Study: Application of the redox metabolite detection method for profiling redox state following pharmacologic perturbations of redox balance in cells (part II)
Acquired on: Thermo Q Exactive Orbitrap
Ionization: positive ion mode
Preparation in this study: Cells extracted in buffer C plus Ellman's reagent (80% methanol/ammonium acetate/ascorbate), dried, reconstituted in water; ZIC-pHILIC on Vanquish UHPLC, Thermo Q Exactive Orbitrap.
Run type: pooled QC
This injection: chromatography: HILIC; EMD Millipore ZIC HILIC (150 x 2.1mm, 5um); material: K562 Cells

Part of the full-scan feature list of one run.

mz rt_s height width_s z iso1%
280.991 648 9.5e4 17 - -
200.974 648 7.2e4 13 - -
262.076 648 6.6e4 15 - -
381.024 648 6.4e4 9 - -
263.146 648 6.0e4 44 - -
284.058 648 5.6e4 17 - -
216.066 648 5.2e4 9 - -
353.038 648 5.0e4 9 - -
214.032 648 4.9e4 11 - -
237.028 648 4.4e4 11 - -
283.174 648 3.3e4 31 - -
471.104 648 2.7e4 11 - -
364.136 648 2.7e4 11 - -
259.010 650 1.8e5 17 - -
285.092 650 1.5e5 15 - -
316.187 650 1.4e5 17 - -
399.144 650 1.4e5 17 - -
175.119 650 1.3e5 37 - -
301.070 650 1.2e5 17 - -
283.018 650 1.1e5 22 - -
447.067 650 1.0e5 13 - -
144.048 650 1.0e5 39 - -
261.120 650 9.0e4 15 - -
178.058 650 8.9e4 13 - -
481.079 650 8.2e4 11 - -
405.084 650 6.6e4 9 - -
261.036 650 6.1e4 9 - -
219.017 650 4.7e4 13 - -
421.062 650 4.6e4 9 - -
139.112 650 4.3e4 48 - -
451.302 650 4.2e4 13 - -
360.322 650 4.0e4 9 - -
83.060 650 3.6e4 11 - -
174.992 650 3.5e4 105 - -
340.016 650 3.2e4 15 - -
297.242 650 3.1e4 9 - -
198.097 652 1.8e5 13 - -
322.998 652 1.8e5 13 - -
301.016 652 1.8e5 13 - -
243.026 652 9.1e4 15 - -
398.993 652 7.1e4 13 - -
212.105 652 6.7e4 17 - -
324.058 652 6.1e4 11 - -
405.199 652 5.2e4 13 - -
620.435 652 5.1e4 46 - -
219.195 652 4.8e4 96 - -
497.057 652 4.7e4 9 - -
316.994 652 4.4e4 13 - -
253.179 652 4.1e4 94 - -
177.091 652 4.0e4 227 - -
358.020 652 3.7e4 11 - -
84.044 652 3.5e4 11 - -
183.101 652 3.3e4 46 - -
304.175 652 3.0e4 13 - -
215.157 652 2.9e4 17 - -
294.053 652 2.9e4 20 - -
323.010 654 1.0e5 13 - -
420.975 654 7.6e4 13 - -
344.980 654 7.6e4 15 - -
338.975 654 7.5e4 15 - -
177.054 654 4.9e4 186 - -
113.115 654 3.7e4 28 - -
436.952 654 3.6e4 9 - -
204.087 654 3.4e4 20 - -
300.644 654 3.2e4 11 - -
127.075 654 2.9e4 24 - -
336.105 654 2.9e4 11 - -
273.036 656 7.8e4 15 - -
684.200 656 4.5e4 11 - -
313.029 656 4.5e4 9 - -
136.075 656 3.7e4 11 - -
197.153 656 3.4e4 13 - -
708.509 656 3.2e4 13 - -
206.066 656 3.0e4 42 - -
181.122 656 2.6e4 9 - -
113.060 659 3.0e4 15 - -
205.081 659 2.7e4 9 - -
262.143 659 2.6e4 11 - -
309.045 661 7.6e4 15 - -
663.451 661 4.1e4 35 - -
280.104 661 3.0e4 15 - -
354.035 661 2.9e4 9 - -
611.026 663 1.5e5 15 - -
434.334 663 5.6e4 449 - -
383.217 663 4.9e4 258 - -
261.242 663 4.2e4 88 - -
567.061 663 4.2e4 9 - -
153.127 663 3.8e4 44 - -
170.117 663 3.6e4 70 - -
357.282 663 3.1e4 11 - -
135.080 663 3.0e4 13 - -
283.175 663 2.9e4 13 - -
139.075 663 2.8e4 11 - -
337.171 665 1.0e5 18 - -
257.153 665 6.6e4 42 - -
212.084 665 6.5e4 35 - -
124.041 665 5.8e4 13 - -
230.174 665 4.7e4 39 - -
287.221 665 4.7e4 114 - -
553.952 665 4.6e4 31 - -
193.133 665 4.4e4 120 - -
149.060 665 4.0e4 155 - -
372.951 665 3.9e4 20 - -
214.180 665 3.9e4 26 - -
207.174 665 3.7e4 39 - -
285.182 665 3.5e4 20 - -
101.060 665 3.3e4 70 - -
198.123 665 3.3e4 11 - -
212.143 665 3.1e4 26 - -
403.304 665 3.1e4 42 - -
107.070 665 3.0e4 9 - -
289.248 665 3.0e4 9 - -
394.352 665 2.8e4 13 - -
188.175 667 1.9e5 59 - -
339.344 667 1.4e5 332 - -
397.164 667 1.2e5 28 - -
252.992 667 1.1e5 20 - -
181.008 667 8.3e4 20 - -
747.906 667 6.3e4 22 - -
426.990 667 6.0e4 22 - -
270.147 667 5.4e4 20 - -
725.924 667 5.2e4 24 - -
567.929 667 4.5e4 26 - -
225.196 667 4.4e4 184 - -
157.133 667 4.0e4 22 - -
436.341 667 4.0e4 39 - -
250.188 667 3.9e4 44 - -
769.886 667 3.7e4 11 - -
280.162 667 3.6e4 66 - -
116.107 667 3.4e4 28 - -
156.138 667 3.3e4 24 - -
180.102 667 3.2e4 11 - -
298.096 667 3.1e4 11 - -
643.924 667 2.7e4 9 - -
185.117 667 2.6e4 22 - -
649.929 669 1.1e5 24 - -
546.998 669 9.9e4 26 - -
573.934 669 8.6e4 28 - -
274.975 669 6.9e4 13 - -
671.912 669 5.8e4 24 - -
447.346 669 3.9e4 44 - -
226.159 669 3.5e4 24 - -
256.175 669 3.4e4 66 - -
281.938 669 2.8e4 18 - -
91.054 669 2.6e4 9 - -
303.047 672 7.4e4 20 - -
545.949 672 7.2e4 18 - -
212.105 672 5.8e4 11 - -
128.107 672 4.7e4 50 - -
136.931 672 3.5e4 24 - -
297.242 672 3.2e4 11 - -
178.035 672 3.0e4 20 - -
294.054 672 2.9e4 9 - -
262.906 674 1.4e5 66 - -
348.069 674 1.2e5 28 - -
177.148 674 3.9e4 18 - -
74.060 674 3.4e4 50 - -
343.039 674 3.3e4 11 - -
256.263 674 3.2e4 15 - -
236.112 674 3.2e4 18 - -
130.086 674 3.1e4 20 - -
167.034 674 3.0e4 22 - -
174.112 674 2.8e4 9 - -
200.938 674 2.6e4 9 - -
159.065 674 2.6e4 15 - -
218.984 676 9.3e4 70 - -
212.084 676 5.6e4 9 - -
277.179 676 3.7e4 68 - -
89.060 676 3.5e4 53 - -
185.153 676 3.5e4 20 - -
744.081 676 3.1e4 13 - -
166.064 676 3.0e4 9 - -
138.055 676 2.9e4 20 - -
327.079 678 1.1e5 15 - -
225.015 678 1.0e5 13 - -
350.155 678 8.7e4 11 - -
243.026 678 7.6e4 15 - -
261.036 678 7.5e4 11 - -
207.005 678 5.0e4 11 - -
482.404 678 3.2e4 22 - -
181.122 678 3.1e4 18 - -
148.060 680 1.3e5 13 - -
127.039 680 9.9e4 15 - -
375.114 680 8.8e4 13 - -
471.059 680 6.7e4 13 - -
305.000 680 6.6e4 13 - -
220.925 680 6.2e4 77 - -
278.063 680 5.5e4 11 - -
180.102 680 4.0e4 20 - -
483.013 680 4.0e4 11 - -
224.164 680 3.1e4 39 - -
177.957 683 6.0e4 68 - -
146.171 683 4.9e4 9 - -
205.004 683 4.2e4 66 - -
100.076 683 3.6e4 31 - -
444.331 683 3.6e4 11 - -
178.130 683 2.9e4 9 - -
201.972 685 1.3e5 66 - -
484.276 685 6.9e4 18 - -
300.983 685 4.8e4 53 - -
153.091 685 4.4e4 252 - -
128.070 685 4.3e4 173 - -
204.087 685 3.9e4 11 - -
106.086 685 3.5e4 18 - -
226.159 685 3.4e4 66 - -
223.180 685 2.9e4 13 - -
289.248 685 2.6e4 11 - -
198.149 685 2.5e4 13 - -
139.050 687 9.6e4 262 - -
212.104 687 6.7e4 9 - -
144.138 687 5.8e4 144 - -
442.146 687 5.1e4 11 - -
746.096 687 4.6e4 28 - -
239.932 687 4.3e4 46 - -
257.929 687 4.0e4 22 - -
155.118 687 3.5e4 39 - -
195.088 687 3.5e4 28 - -
183.101 687 3.4e4 13 - -
364.136 687 3.3e4 24 - -
136.076 687 3.1e4 15 - -
144.174 687 3.1e4 9 - -
83.060 687 3.0e4 11 - -
275.934 687 2.5e4 9 - -
198.905 689 6.0e4 66 - -
124.041 689 5.9e4 22 - -
178.122 689 4.8e4 48 - -
284.888 689 4.1e4 42 - -
79.021 689 3.8e4 103 - -
158.081 689 3.7e4 18 - -
259.956 689 3.4e4 9 - -
186.149 689 3.4e4 44 - -
242.999 689 3.2e4 50 - -
358.294 689 2.8e4 15 - -
191.127 689 2.7e4 11 - -
297.915 689 2.7e4 11 - -
203.223 691 1.8e5 46 - -
146.171 691 7.2e4 13 - -
197.008 691 3.7e4 39 - -
113.060 691 3.3e4 20 - -
84.081 691 2.9e4 13 - -
194.154 691 2.8e4 18 - -
141.138 691 2.8e4 24 - -
314.146 691 2.8e4 9 - -
142.086 691 2.7e4 11 - -
685.200 691 2.7e4 22 - -
240.918 694 4.2e4 18 - -
576.409 694 4.2e4 74 - -
212.164 694 4.1e4 173 - -
125.096 694 4.1e4 77 - -
532.438 694 3.5e4 22 - -
215.157 694 3.2e4 44 - -
260.996 694 2.9e4 18 - -
280.104 694 2.9e4 20 - -
223.954 696 9.4e4 55 - -
354.035 696 3.8e4 48 - -
440.266 696 3.3e4 35 - -
114.955 696 2.9e4 9 - -
204.087 696 2.8e4 11 - -
233.174 696 2.7e4 9 - -
244.902 698 4.5e4 37 - -
158.913 698 4.2e4 70 - -
161.980 698 4.2e4 24 - -
197.153 698 3.1e4 13 - -
260.879 698 2.9e4 24 - -
213.184 698 2.6e4 9 - -
186.912 700 8.5e4 57 - -
217.950 700 8.3e4 68 - -
303.920 700 6.0e4 53 - -
226.904 700 4.8e4 35 - -
195.974 700 4.4e4 46 - -
238.898 700 4.4e4 35 - -
200.938 700 4.4e4 31 - -
176.923 700 4.2e4 55 - -
154.948 700 4.2e4 35 - -
268.893 700 3.3e4 24 - -
128.107 700 2.8e4 9 - -
222.920 702 9.7e4 50 - -
144.927 702 4.1e4 50 - -
257.929 702 3.1e4 22 - -
260.911 702 3.0e4 26 - -
179.990 705 7.1e4 72 - -
120.972 705 6.5e4 50 - -
124.041 705 6.5e4 20 - -
181.031 705 4.8e4 42 - -
96.957 705 4.3e4 53 - -
182.928 705 4.0e4 42 - -
185.077 705 3.3e4 9 - -
169.086 705 3.3e4 22 - -
135.080 705 3.0e4 31 - -
157.122 705 2.9e4 31 - -
203.970 705 2.6e4 9 - -
621.441 707 4.3e4 13 - -
155.982 707 3.5e4 39 - -
212.953 707 3.2e4 9 - -
464.143 707 3.2e4 9 - -
101.060 707 3.0e4 15 - -
758.218 707 3.0e4 24 - -
357.282 707 2.9e4 24 - -
256.263 707 2.7e4 13 - -
220.919 709 5.0e4 44 - -
226.936 709 4.5e4 39 - -
234.917 709 3.9e4 24 - -
153.127 709 3.7e4 20 - -
147.171 709 2.8e4 9 - -
136.076 709 2.7e4 18 - -
307.082 711 1.1e5 15 - -
635.141 711 1.1e5 13 - -
119.085 711 1.1e5 125 - -
444.031 711 5.3e4 15 - -
250.188 711 4.0e4 31 - -
657.120 711 3.6e4 9 - -
550.216 711 3.3e4 18 - -
142.086 711 3.1e4 44 - -
612.180 711 3.1e4 22 - -
204.087 711 2.9e4 20 - -
146.159 713 5.8e4 13 - -
212.084 713 4.7e4 11 - -
213.159 713 4.1e4 109 - -
265.179 713 3.9e4 140 - -
294.053 713 3.8e4 79 - -
233.174 713 3.6e4 55 - -
158.081 713 3.2e4 22 - -
212.143 713 3.0e4 15 - -
438.378 713 3.0e4 15 - -
198.112 715 4.5e4 42 - -
136.950 715 4.4e4 48 - -
153.050 715 4.3e4 160 - -
100.039 715 3.1e4 46 - -
102.091 715 2.9e4 15 - -
157.133 715 2.7e4 20 - -
113.115 715 2.6e4 15 - -
215.094 715 2.6e4 13 - -
263.087 718 3.9e4 11 - -
436.341 718 3.4e4 13 - -
353.120 718 3.4e4 13 - -
115.123 718 2.9e4 9 - -
223.180 718 2.8e4 18 - -
84.011 718 2.7e4 13 - -
256.175 718 2.6e4 24 - -
447.346 720 4.3e4 61 - -
249.071 720 3.4e4 9 - -
236.112 720 3.0e4 22 - -
195.138 720 3.0e4 28 - -
482.404 720 2.9e4 9 - -
116.107 720 2.8e4 28 - -
119.085 722 1.0e5 24 - -
220.133 722 7.5e4 168 - -
212.084 722 5.1e4 11 - -
262.896 724 4.3e4 18 - -
193.133 724 4.0e4 65 - -
201.963 724 4.0e4 15 - -
207.174 724 3.3e4 63 - -
132.077 724 3.1e4 20 - -
131.085 724 2.7e4 11 - -
202.997 726 1.6e5 15 - -
244.023 726 1.2e5 15 - -
382.835 726 9.5e4 11 - -
218.974 726 9.3e4 15 - -
284.869 726 7.3e4 11 - -
281.920 726 5.1e4 11 - -
303.901 726 5.0e4 11 - -
221.007 726 4.8e4 13 - -
90.091 726 4.8e4 15 - -
310.008 726 4.6e4 15 - -
300.973 726 4.5e4 15 - -
354.025 726 4.3e4 20 - -
281.928 726 4.2e4 18 - -
297.897 726 3.9e4 9 - -
285.182 726 3.8e4 31 - -
278.861 726 3.7e4 11 - -
147.076 726 3.4e4 22 - -
223.063 726 3.4e4 77 - -
272.258 726 3.4e4 33 - -
102.055 726 3.3e4 39 - -
474.378 726 3.3e4 9 - -
177.948 726 3.2e4 9 - -
79.021 726 3.1e4 55 - -
292.981 726 3.0e4 11 - -
257.153 729 8.9e4 20 - -
214.099 729 8.5e4 42 - -
212.085 729 8.1e4 11 - -
223.945 729 7.7e4 22 - -
212.105 729 7.0e4 24 - -
358.233 729 6.2e4 28 - -
260.000 729 6.0e4 15 - -
213.094 729 5.3e4 37 - -
204.913 729 4.4e4 22 - -
283.174 729 4.3e4 11 - -
312.227 729 4.1e4 13 - -
292.941 729 3.4e4 9 - -
215.094 729 3.2e4 9 - -
164.128 729 3.1e4 33 - -
159.149 729 3.0e4 31 - -
148.060 729 3.0e4 39 - -
153.127 729 3.0e4 31 - -
300.644 729 2.9e4 9 - -
244.117 729 2.8e4 11 - -
253.179 729 2.7e4 72 - -
367.295 729 2.7e4 13 - -
109.101 729 2.6e4 13 - -
